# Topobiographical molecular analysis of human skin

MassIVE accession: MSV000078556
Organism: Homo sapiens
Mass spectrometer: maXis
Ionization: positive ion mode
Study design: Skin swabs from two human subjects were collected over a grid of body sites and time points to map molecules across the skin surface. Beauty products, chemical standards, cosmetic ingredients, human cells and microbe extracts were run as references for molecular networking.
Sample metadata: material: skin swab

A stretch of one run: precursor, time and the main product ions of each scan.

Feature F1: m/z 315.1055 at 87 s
{"mz_array": [149.058, 105.032, 150.060, 177.088, 313.262, 178.093, 313.156, 290.966, 255.016, 106.034],
 "intensity_array": [100, 45, 13, 8, 8, 6, 6, 5, 4, 4]}

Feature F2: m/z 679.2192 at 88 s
{"mz_array": [365.133, 337.101, 366.135, 338.101, 367.125, 373.073, 580.139, 236.001, 226.834, 454.879],
 "intensity_array": [100, 77, 38, 23, 9, 8, 7, 6, 6, 6]}

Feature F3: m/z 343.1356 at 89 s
{"mz_array": [163.073, 105.031, 164.076, 183.097, 106.036, 341.159, 91.052, 271.170, 282.125, 103.934],
 "intensity_array": [100, 43, 20, 15, 7, 7, 5, 5, 5, 4]}

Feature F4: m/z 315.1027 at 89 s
{"mz_array": [149.058, 105.031, 150.059, 177.088, 106.036, 151.064, 313.163, 268.056, 149.089, 215.053],
 "intensity_array": [100, 36, 21, 13, 10, 8, 8, 6, 6, 6]}

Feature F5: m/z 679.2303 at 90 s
{"mz_array": [365.132, 337.101, 366.137, 338.106, 367.150, 263.028, 335.197, 652.029, 335.059, 339.105],
 "intensity_array": [100, 75, 30, 18, 13, 6, 6, 6, 5, 5]}

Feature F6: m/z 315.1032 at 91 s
{"mz_array": [149.057, 177.089, 105.032, 150.062, 313.165, 195.048, 262.158, 195.073, 243.987, 151.070],
 "intensity_array": [100, 22, 14, 13, 7, 5, 5, 5, 5, 5]}

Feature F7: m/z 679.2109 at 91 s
{"mz_array": [365.133, 337.102, 366.138, 338.104, 245.023, 367.139, 213.049, 595.234, 209.023, 394.133],
 "intensity_array": [100, 49, 18, 15, 6, 6, 6, 6, 5, 5]}

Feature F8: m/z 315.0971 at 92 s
{"mz_array": [149.058, 105.032, 177.089, 313.156, 150.061, 149.033, 137.063, 132.102, 163.072, 257.096],
 "intensity_array": [100, 55, 19, 17, 15, 7, 6, 6, 6, 5]}

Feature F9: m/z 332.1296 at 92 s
{"mz_array": [149.058, 105.031, 150.060, 106.036, 165.048, 210.999, 177.044, 190.123, 249.072, 137.096],
 "intensity_array": [100, 30, 16, 5, 5, 5, 4, 4, 4, 4]}

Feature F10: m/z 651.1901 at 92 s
{"mz_array": [337.103, 338.106, 365.139, 353.079, 443.138, 205.009, 535.180, 105.031, 234.970, 283.094],
 "intensity_array": [100, 25, 11, 8, 8, 7, 7, 6, 6, 6]}

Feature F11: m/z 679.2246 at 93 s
{"mz_array": [365.134, 337.102, 366.139, 338.100, 339.107, 383.101, 447.531, 556.021, 265.076, 357.945],
 "intensity_array": [100, 60, 14, 12, 8, 7, 6, 5, 5, 5]}

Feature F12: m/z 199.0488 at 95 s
{"mz_array": [140.045, 155.070, 123.043, 181.047, 125.029, 95.047, 115.978, 156.070, 197.076, 137.056],
 "intensity_array": [100, 45, 18, 15, 12, 9, 9, 8, 8, 8]}

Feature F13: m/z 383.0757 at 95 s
{"mz_array": [221.042, 123.076, 161.098, 314.047, 181.071, 363.246, 321.104, 363.038, 364.141, 197.013],
 "intensity_array": [100, 47, 46, 44, 42, 41, 39, 39, 39, 37]}

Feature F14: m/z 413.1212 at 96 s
{"mz_array": [105.027, 270.107, 283.025, 181.082, 333.089, 406.484, 213.115, 237.038, 329.113, 363.015],
 "intensity_array": [100, 100, 100, 97, 87, 87, 84, 81, 81, 81]}

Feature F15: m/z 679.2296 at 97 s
{"mz_array": [365.132, 337.101, 366.138, 383.090, 338.103, 367.135, 171.032, 181.050, 560.116, 145.017],
 "intensity_array": [100, 44, 28, 12, 12, 8, 6, 5, 5, 4]}

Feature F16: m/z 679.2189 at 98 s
{"mz_array": [365.133, 337.101, 366.134, 338.108, 367.133, 197.010, 228.031, 336.038, 337.172, 444.018],
 "intensity_array": [100, 64, 24, 13, 9, 5, 5, 5, 5, 5]}

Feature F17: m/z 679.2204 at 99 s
{"mz_array": [365.132, 337.102, 366.136, 338.108, 367.146, 383.099, 588.024, 399.074, 202.894, 480.511],
 "intensity_array": [100, 61, 26, 20, 8, 7, 6, 5, 5, 5]}

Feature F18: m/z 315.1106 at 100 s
{"mz_array": [149.057, 105.031, 150.062, 177.088, 313.158, 106.040, 205.075, 196.068, 149.125, 178.090],
 "intensity_array": [100, 38, 26, 24, 10, 7, 7, 7, 7, 7]}

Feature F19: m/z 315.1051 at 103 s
{"mz_array": [149.058, 105.032, 177.089, 150.061, 313.162, 203.055, 151.037, 306.111, 214.913, 124.991],
 "intensity_array": [100, 21, 13, 11, 8, 6, 6, 5, 5, 5]}

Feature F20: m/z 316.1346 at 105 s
{"mz_array": [149.057, 105.031, 150.059, 177.088, 244.071, 135.009, 259.861, 171.030, 251.967, 93.068],
 "intensity_array": [100, 39, 30, 21, 6, 6, 5, 5, 4, 4]}

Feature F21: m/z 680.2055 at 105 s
{"mz_array": [365.133, 337.100, 366.137, 338.106, 367.145, 339.106, 441.311, 317.290, 601.562, 294.146],
 "intensity_array": [100, 46, 18, 14, 7, 6, 5, 4, 4, 4]}

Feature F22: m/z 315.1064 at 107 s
{"mz_array": [149.058, 105.033, 313.162, 177.089, 106.038, 150.060, 129.103, 282.991, 147.069, 172.985],
 "intensity_array": [100, 43, 19, 15, 13, 11, 7, 6, 6, 6]}

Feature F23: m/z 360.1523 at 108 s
{"mz_array": [163.073, 105.031, 164.077, 106.037, 277.072, 120.049, 123.038, 241.058, 262.029, 312.197],
 "intensity_array": [100, 30, 22, 9, 8, 7, 7, 7, 7, 7]}

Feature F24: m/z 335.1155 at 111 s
{"mz_array": [127.036, 103.036, 150.062, 149.058, 105.032, 145.047, 273.050, 145.070, 187.058, 276.055],
 "intensity_array": [100, 67, 53, 40, 39, 36, 16, 14, 14, 13]}

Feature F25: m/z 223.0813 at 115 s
{"mz_array": [207.094, 180.083, 109.026, 119.086, 163.072, 205.085, 141.957, 194.981, 97.967, 162.091],
 "intensity_array": [100, 61, 59, 59, 59, 59, 57, 57, 55, 55]}

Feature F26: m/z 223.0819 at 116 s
{"mz_array": [205.082, 105.035, 144.996, 123.082, 142.092, 144.020, 203.078, 141.960, 159.970, 183.102],
 "intensity_array": [100, 82, 79, 74, 74, 71, 68, 65, 65, 65]}

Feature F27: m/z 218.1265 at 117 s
{"mz_array": [183.098, 155.104, 184.100, 97.063, 99.042, 165.089, 105.032, 125.053, 167.109, 127.079],
 "intensity_array": [100, 31, 29, 16, 16, 12, 11, 10, 10, 9]}

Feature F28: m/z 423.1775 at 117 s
{"mz_array": [223.092, 225.108, 226.110, 128.988, 139.075, 199.092, 221.036, 225.041, 376.109, 265.996],
 "intensity_array": [100, 55, 12, 8, 8, 8, 8, 7, 7, 7]}

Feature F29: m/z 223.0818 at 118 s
{"mz_array": [221.077, 159.964, 161.089, 205.080, 137.091, 203.021, 159.075, 189.126, 109.063, 116.044],
 "intensity_array": [100, 61, 51, 49, 45, 36, 35, 35, 33, 33]}

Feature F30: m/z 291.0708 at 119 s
{"mz_array": [139.037, 123.042, 147.041, 115.051, 207.063, 165.053, 201.109, 111.041, 119.046, 140.040],
 "intensity_array": [100, 61, 36, 27, 26, 20, 15, 13, 13, 12]}

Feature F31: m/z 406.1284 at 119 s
{"mz_array": [303.084, 151.036, 304.089, 123.042, 153.040, 147.042, 122.054, 139.038, 149.059, 240.145],
 "intensity_array": [100, 20, 17, 8, 5, 5, 4, 4, 4, 4]}

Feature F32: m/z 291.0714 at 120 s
{"mz_array": [139.037, 123.042, 165.052, 147.042, 207.062, 140.041, 124.045, 249.076, 115.052, 119.048],
 "intensity_array": [100, 46, 19, 15, 12, 10, 4, 3, 3, 3]}

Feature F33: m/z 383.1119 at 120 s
{"mz_array": [223.091, 199.089, 185.046, 335.051, 203.007, 183.092, 221.113, 240.096, 214.954, 331.227],
 "intensity_array": [100, 88, 72, 63, 60, 54, 54, 54, 51, 51]}

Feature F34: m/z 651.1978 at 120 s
{"mz_array": [337.102, 338.105, 291.087, 339.105, 292.090, 139.037, 123.041, 207.062, 143.046, 220.085],
 "intensity_array": [100, 24, 17, 16, 12, 10, 9, 7, 6, 6]}

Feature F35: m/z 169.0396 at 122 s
{"mz_array": [141.052, 109.027, 111.006, 142.056, 126.030, 152.108, 110.031, 109.066, 154.025, 167.071],
 "intensity_array": [100, 20, 17, 14, 13, 10, 9, 8, 7, 6]}

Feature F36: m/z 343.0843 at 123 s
{"mz_array": [163.074, 105.032, 164.080, 181.047, 182.049, 106.036, 155.068, 193.049, 123.040, 135.080],
 "intensity_array": [100, 71, 17, 14, 12, 9, 8, 8, 7, 7]}

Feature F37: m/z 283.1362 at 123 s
{"mz_array": [265.141, 238.144, 193.059, 175.026, 200.077, 105.034, 150.986, 242.082, 163.075, 199.204],
 "intensity_array": [100, 79, 76, 74, 71, 68, 68, 68, 65, 65]}

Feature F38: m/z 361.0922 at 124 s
{"mz_array": [163.073, 105.032, 164.076, 181.046, 135.048, 247.140, 198.103, 343.083, 189.085, 262.074],
 "intensity_array": [100, 28, 24, 18, 9, 9, 8, 8, 7, 7]}

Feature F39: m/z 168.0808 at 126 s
{"mz_array": [149.116, 117.089, 112.047, 131.106, 165.041, 150.115, 123.046, 132.107, 121.051, 129.019],
 "intensity_array": [100, 11, 10, 9, 5, 4, 4, 4, 4, 3]}

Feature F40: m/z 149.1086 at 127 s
{"mz_array": [105.033, 117.090, 106.033, 138.040, 144.914, 130.004, 109.094, 139.983, 107.087, 120.014],
 "intensity_array": [100, 33, 21, 20, 19, 18, 17, 16, 16, 16]}

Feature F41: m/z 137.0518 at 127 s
{"mz_array": [112.043, 94.038, 121.052, 135.087, 122.037, 133.020, 128.956, 115.003, 116.969, 95.975],
 "intensity_array": [100, 98, 70, 67, 65, 61, 50, 48, 48, 41]}

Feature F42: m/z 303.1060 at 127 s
{"mz_array": [137.058, 122.035, 138.060, 241.083, 94.040, 153.066, 273.113, 169.064, 152.061, 285.106],
 "intensity_array": [100, 30, 19, 10, 7, 7, 7, 6, 6, 6]}

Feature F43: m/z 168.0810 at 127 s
{"mz_array": [149.116, 117.089, 96.031, 151.116, 109.064, 111.045, 118.096, 121.048, 131.104, 126.959],
 "intensity_array": [100, 13, 7, 7, 7, 6, 6, 6, 6, 5]}

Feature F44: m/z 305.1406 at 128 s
{"mz_array": [137.058, 138.059, 94.040, 122.034, 273.108, 241.079, 290.072, 267.116, 303.094, 171.090],
 "intensity_array": [100, 16, 14, 11, 10, 5, 5, 5, 5, 5]}

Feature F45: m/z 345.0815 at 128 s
{"mz_array": [163.074, 105.033, 193.051, 195.024, 155.103, 164.078, 153.057, 309.103, 194.045, 238.083],
 "intensity_array": [100, 43, 18, 11, 9, 9, 8, 7, 7, 7]}

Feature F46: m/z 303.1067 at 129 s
{"mz_array": [137.058, 122.035, 138.061, 94.040, 153.067, 241.084, 273.109, 152.061, 169.060, 253.083],
 "intensity_array": [100, 12, 11, 8, 8, 7, 5, 5, 4, 3]}

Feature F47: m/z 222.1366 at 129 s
{"mz_array": [136.110, 187.042, 185.044, 149.099, 174.041, 198.131, 182.965, 159.967, 183.049, 189.047],
 "intensity_array": [100, 58, 39, 36, 36, 36, 35, 33, 33, 33]}

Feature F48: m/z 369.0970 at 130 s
{"mz_array": [366.140, 367.137, 367.174, 163.072, 367.202, 171.094, 287.204, 185.082, 138.064, 233.066],
 "intensity_array": [100, 77, 57, 56, 46, 45, 33, 30, 28, 28]}

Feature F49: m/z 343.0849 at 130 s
{"mz_array": [163.073, 105.031, 185.079, 181.047, 164.079, 153.055, 154.060, 327.079, 184.071, 199.055],
 "intensity_array": [100, 45, 31, 21, 14, 9, 9, 9, 8, 7]}

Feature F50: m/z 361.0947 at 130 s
{"mz_array": [163.073, 181.047, 105.032, 343.099, 164.080, 208.095, 125.056, 153.053, 155.071, 200.058],
 "intensity_array": [100, 65, 26, 23, 23, 21, 13, 13, 12, 12]}

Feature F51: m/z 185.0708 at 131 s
{"mz_array": [153.053, 154.061, 125.058, 170.055, 110.034, 141.088, 111.043, 155.065, 97.967, 139.040],
 "intensity_array": [100, 50, 32, 13, 7, 6, 5, 4, 4, 3]}

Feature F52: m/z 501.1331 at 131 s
{"mz_array": [498.152, 283.158, 209.049, 186.081, 177.089, 185.078, 404.067, 103.038, 259.042, 281.109],
 "intensity_array": [100, 58, 45, 44, 37, 37, 36, 35, 33, 32]}

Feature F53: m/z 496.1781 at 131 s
{"mz_array": [185.078, 153.051, 347.133, 125.057, 154.059, 186.083, 281.101, 299.111, 432.122, 311.108],
 "intensity_array": [100, 26, 20, 17, 17, 17, 10, 7, 7, 7]}

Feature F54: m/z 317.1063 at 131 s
{"mz_array": [149.058, 171.094, 105.032, 177.085, 263.088, 281.100, 251.090, 207.067, 265.089, 193.092],
 "intensity_array": [100, 30, 29, 26, 26, 24, 23, 19, 17, 15]}

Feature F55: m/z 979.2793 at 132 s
{"mz_array": [501.157, 502.157, 185.080, 503.158, 347.135, 739.183, 175.023, 317.114, 327.081, 737.227],
 "intensity_array": [100, 21, 11, 8, 5, 5, 5, 5, 5, 5]}

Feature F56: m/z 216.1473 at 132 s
{"mz_array": [198.147, 181.085, 199.150, 130.120, 119.083, 105.034, 183.098, 182.088, 110.977, 175.047],
 "intensity_array": [100, 32, 31, 16, 13, 13, 12, 10, 10, 9]}

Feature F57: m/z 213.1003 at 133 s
{"mz_array": [167.067, 195.100, 163.075, 135.077, 196.099, 105.035, 149.059, 123.038, 172.053, 107.047],
 "intensity_array": [100, 46, 40, 15, 14, 14, 13, 11, 9, 8]}

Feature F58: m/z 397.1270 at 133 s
{"mz_array": [167.070, 209.076, 123.039, 273.174, 333.143, 243.212, 110.973, 184.076, 222.089, 313.125],
 "intensity_array": [100, 90, 57, 57, 57, 55, 52, 52, 52, 52]}

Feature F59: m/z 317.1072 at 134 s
{"mz_array": [209.078, 197.079, 194.056, 263.090, 227.089, 281.100, 149.058, 251.089, 167.068, 182.056],
 "intensity_array": [100, 95, 80, 54, 52, 52, 40, 28, 25, 23]}

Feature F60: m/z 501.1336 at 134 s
{"mz_array": [498.149, 499.150, 185.081, 406.113, 432.127, 453.134, 154.058, 241.028, 153.051, 259.060],
 "intensity_array": [100, 49, 22, 21, 15, 12, 11, 11, 11, 9]}

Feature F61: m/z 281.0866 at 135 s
{"mz_array": [263.089, 185.076, 235.093, 207.098, 223.056, 221.077, 264.090, 211.051, 163.036, 153.054],
 "intensity_array": [100, 51, 33, 33, 32, 30, 23, 22, 21, 20]}

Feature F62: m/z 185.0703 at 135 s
{"mz_array": [153.053, 154.059, 125.058, 111.042, 155.064, 110.035, 170.055, 95.011, 151.075, 124.046],
 "intensity_array": [100, 34, 27, 7, 6, 6, 5, 5, 4, 3]}

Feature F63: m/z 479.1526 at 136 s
{"mz_array": [281.098, 185.080, 227.089, 209.079, 197.078, 133.050, 299.109, 194.054, 251.089, 182.053],
 "intensity_array": [100, 96, 94, 94, 59, 44, 37, 37, 29, 28]}

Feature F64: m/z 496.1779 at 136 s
{"mz_array": [185.079, 209.079, 153.053, 281.100, 317.117, 227.091, 299.108, 347.134, 182.056, 154.062],
 "intensity_array": [100, 42, 37, 33, 28, 26, 23, 21, 17, 16]}

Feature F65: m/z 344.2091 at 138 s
{"mz_array": [163.073, 105.033, 164.072, 327.213, 185.077, 106.034, 177.107, 268.062, 238.092, 102.056],
 "intensity_array": [100, 44, 18, 12, 9, 8, 8, 6, 6, 6]}

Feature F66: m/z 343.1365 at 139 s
{"mz_array": [163.073, 105.031, 164.075, 106.033, 181.045, 341.161, 185.039, 183.097, 113.073, 249.051],
 "intensity_array": [100, 77, 14, 13, 13, 9, 9, 8, 8, 8]}

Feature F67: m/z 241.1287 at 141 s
{"mz_array": [239.084, 164.077, 217.093, 105.031, 149.058, 163.072, 142.040, 151.111, 153.087, 195.117],
 "intensity_array": [100, 93, 86, 84, 72, 65, 63, 63, 63, 58]}

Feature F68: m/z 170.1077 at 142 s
{"mz_array": [152.105, 153.109, 124.111, 127.096, 128.106, 134.094, 107.085, 151.072, 110.096, 112.073],
 "intensity_array": [100, 11, 7, 5, 5, 4, 3, 3, 3, 3]}

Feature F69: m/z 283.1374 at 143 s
{"mz_array": [281.133, 265.137, 209.115, 243.051, 249.147, 241.012, 259.024, 191.023, 140.108, 105.030],
 "intensity_array": [100, 76, 39, 35, 35, 34, 24, 21, 20, 20]}

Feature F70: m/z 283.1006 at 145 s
{"mz_array": [281.136, 247.135, 281.097, 209.066, 138.915, 163.083, 235.064, 251.126, 197.035, 209.116],
 "intensity_array": [100, 21, 21, 17, 16, 15, 15, 15, 15, 15]}

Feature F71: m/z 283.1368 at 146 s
{"mz_array": [281.132, 265.140, 209.116, 125.091, 281.093, 247.135, 223.093, 259.064, 280.122, 105.029],
 "intensity_array": [100, 79, 43, 40, 37, 35, 32, 30, 28, 27]}

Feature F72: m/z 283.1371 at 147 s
{"mz_array": [281.134, 281.098, 225.107, 183.135, 259.109, 265.139, 128.005, 161.093, 201.997, 250.059],
 "intensity_array": [100, 63, 49, 42, 39, 39, 37, 37, 34, 34]}

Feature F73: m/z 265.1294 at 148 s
{"mz_array": [193.083, 247.129, 229.121, 227.070, 251.083, 191.064, 119.084, 217.117, 187.110, 141.068],
 "intensity_array": [100, 48, 42, 34, 32, 26, 26, 25, 23, 22]}

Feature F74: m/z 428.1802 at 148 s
{"mz_array": [265.141, 184.074, 266.141, 235.129, 193.090, 125.000, 145.050, 155.084, 105.066, 158.071],
 "intensity_array": [100, 39, 26, 16, 15, 13, 13, 12, 10, 9]}

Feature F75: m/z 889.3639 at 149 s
{"mz_array": [265.142, 445.204, 193.085, 247.132, 446.206, 217.121, 167.103, 266.143, 467.196, 283.151],
 "intensity_array": [100, 37, 18, 14, 13, 12, 12, 11, 11, 11]}

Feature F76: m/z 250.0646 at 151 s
{"mz_array": [193.060, 103.054, 107.048, 98.974, 215.129, 203.078, 211.005, 214.072, 182.997, 153.067],
 "intensity_array": [100, 54, 48, 45, 39, 31, 31, 31, 30, 29]}

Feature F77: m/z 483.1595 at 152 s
{"mz_array": [137.056, 161.055, 285.114, 316.123, 315.118, 297.114, 250.076, 267.155, 481.221, 337.099],
 "intensity_array": [100, 50, 49, 48, 47, 43, 39, 38, 30, 29]}

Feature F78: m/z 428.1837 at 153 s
{"mz_array": [104.106, 184.070, 426.216, 410.189, 272.082, 153.124, 415.262, 365.090, 124.997, 211.060],
 "intensity_array": [100, 78, 33, 25, 24, 23, 23, 22, 21, 21]}

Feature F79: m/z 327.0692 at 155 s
{"mz_array": [175.037, 309.074, 205.045, 177.054, 325.159, 303.295, 176.044, 189.059, 147.043, 178.068],
 "intensity_array": [100, 76, 74, 55, 48, 41, 37, 37, 36, 33]}

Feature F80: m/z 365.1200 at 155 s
{"mz_array": [234.120, 149.054, 150.064, 235.128, 243.098, 297.113, 303.116, 220.097, 248.076, 119.079],
 "intensity_array": [100, 35, 35, 21, 16, 13, 13, 12, 12, 12]}

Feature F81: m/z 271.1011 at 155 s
{"mz_array": [212.081, 182.069, 206.127, 127.058, 145.051, 152.056, 257.147, 239.065, 105.034, 179.105],
 "intensity_array": [100, 74, 74, 71, 71, 71, 71, 69, 66, 66]}

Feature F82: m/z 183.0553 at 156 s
{"mz_array": [123.042, 155.069, 140.045, 95.048, 124.046, 153.052, 125.022, 156.072, 181.047, 165.066],
 "intensity_array": [100, 61, 38, 28, 10, 7, 6, 5, 5, 5]}

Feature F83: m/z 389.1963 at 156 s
{"mz_array": [209.150, 191.137, 210.152, 387.131, 213.043, 219.099, 107.079, 249.059, 195.029, 231.053],
 "intensity_array": [100, 55, 39, 32, 21, 19, 19, 18, 17, 17]}

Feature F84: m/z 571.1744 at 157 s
{"mz_array": [181.048, 343.099, 319.114, 182.050, 337.122, 153.053, 125.060, 167.069, 241.071, 199.060],
 "intensity_array": [100, 28, 13, 12, 10, 10, 8, 8, 8, 8]}

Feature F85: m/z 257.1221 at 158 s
{"mz_array": [111.077, 163.073, 197.113, 109.107, 139.049, 209.120, 201.105, 203.027, 158.056, 180.072],
 "intensity_array": [100, 74, 71, 64, 62, 62, 60, 60, 57, 57]}

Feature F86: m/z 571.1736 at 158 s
{"mz_array": [181.047, 337.104, 257.137, 343.097, 365.137, 125.056, 140.047, 153.053, 319.114, 325.088],
 "intensity_array": [100, 97, 26, 23, 17, 15, 15, 14, 13, 13]}

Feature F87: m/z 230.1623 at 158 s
{"mz_array": [184.168, 169.081, 149.056, 130.050, 187.016, 151.032, 109.062, 175.142, 111.080, 118.085],
 "intensity_array": [100, 18, 11, 10, 9, 9, 8, 8, 8, 8]}

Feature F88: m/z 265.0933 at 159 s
{"mz_array": [207.096, 205.084, 217.084, 173.058, 190.062, 249.107, 219.094, 115.052, 206.087, 157.067],
 "intensity_array": [100, 49, 38, 32, 27, 19, 16, 15, 15, 14]}

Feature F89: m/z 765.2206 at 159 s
{"mz_array": [603.201, 587.173, 203.129, 266.109, 440.150, 441.160, 379.165, 291.092, 219.085, 192.071],
 "intensity_array": [100, 67, 64, 62, 60, 58, 56, 55, 53, 51]}

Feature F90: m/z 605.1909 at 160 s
{"mz_array": [249.110, 602.212, 365.136, 602.718, 250.115, 251.113, 187.075, 443.230, 151.037, 337.104],
 "intensity_array": [100, 99, 92, 89, 62, 43, 41, 35, 34, 31]}

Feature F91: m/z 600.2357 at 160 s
{"mz_array": [249.109, 267.122, 250.113, 251.124, 231.100, 268.123, 216.074, 187.072, 189.089, 204.075],
 "intensity_array": [100, 57, 27, 16, 13, 11, 10, 10, 7, 7]}

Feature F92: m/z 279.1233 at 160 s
{"mz_array": [211.072, 225.087, 237.087, 128.059, 115.054, 238.098, 129.068, 277.104, 199.082, 147.078],
 "intensity_array": [100, 93, 88, 30, 23, 23, 21, 18, 18, 17]}

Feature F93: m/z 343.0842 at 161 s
{"mz_array": [181.047, 163.073, 105.032, 182.050, 325.090, 123.043, 341.188, 183.055, 125.022, 106.033],
 "intensity_array": [100, 97, 40, 24, 19, 11, 11, 10, 10, 9]}

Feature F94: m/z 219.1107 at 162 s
{"mz_array": [201.110, 111.042, 101.058, 129.053, 202.114, 189.091, 183.099, 147.064, 174.068, 155.058],
 "intensity_array": [100, 83, 65, 59, 25, 24, 21, 15, 12, 12]}

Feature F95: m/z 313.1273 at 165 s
{"mz_array": [149.058, 311.145, 133.063, 105.033, 277.122, 151.040, 211.073, 253.113, 237.087, 249.088],
 "intensity_array": [100, 49, 40, 38, 29, 24, 22, 19, 17, 16]}

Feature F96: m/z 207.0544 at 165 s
{"mz_array": [175.036, 147.042, 192.038, 176.040, 119.048, 118.041, 157.038, 149.020, 174.022, 91.054],
 "intensity_array": [100, 50, 32, 28, 22, 18, 15, 14, 9, 9]}

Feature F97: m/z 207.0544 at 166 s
{"mz_array": [175.037, 147.043, 119.047, 192.039, 176.040, 120.051, 179.066, 149.024, 157.038, 91.053],
 "intensity_array": [100, 32, 24, 18, 17, 7, 6, 5, 5, 4]}

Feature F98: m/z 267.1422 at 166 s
{"mz_array": [265.139, 265.102, 249.148, 165.092, 208.078, 143.018, 108.058, 112.082, 190.125, 217.999],
 "intensity_array": [100, 38, 11, 10, 10, 9, 9, 9, 9, 9]}

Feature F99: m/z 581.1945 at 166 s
{"mz_array": [401.156, 403.172, 233.115, 267.157, 337.100, 234.117, 161.057, 419.168, 371.149, 265.106],
 "intensity_array": [100, 97, 89, 34, 33, 18, 17, 16, 15, 15]}

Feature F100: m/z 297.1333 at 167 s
{"mz_array": [279.135, 261.126, 237.087, 177.091, 280.139, 211.075, 189.069, 223.111, 223.073, 238.090],
 "intensity_array": [100, 65, 39, 25, 21, 21, 19, 17, 17, 16]}
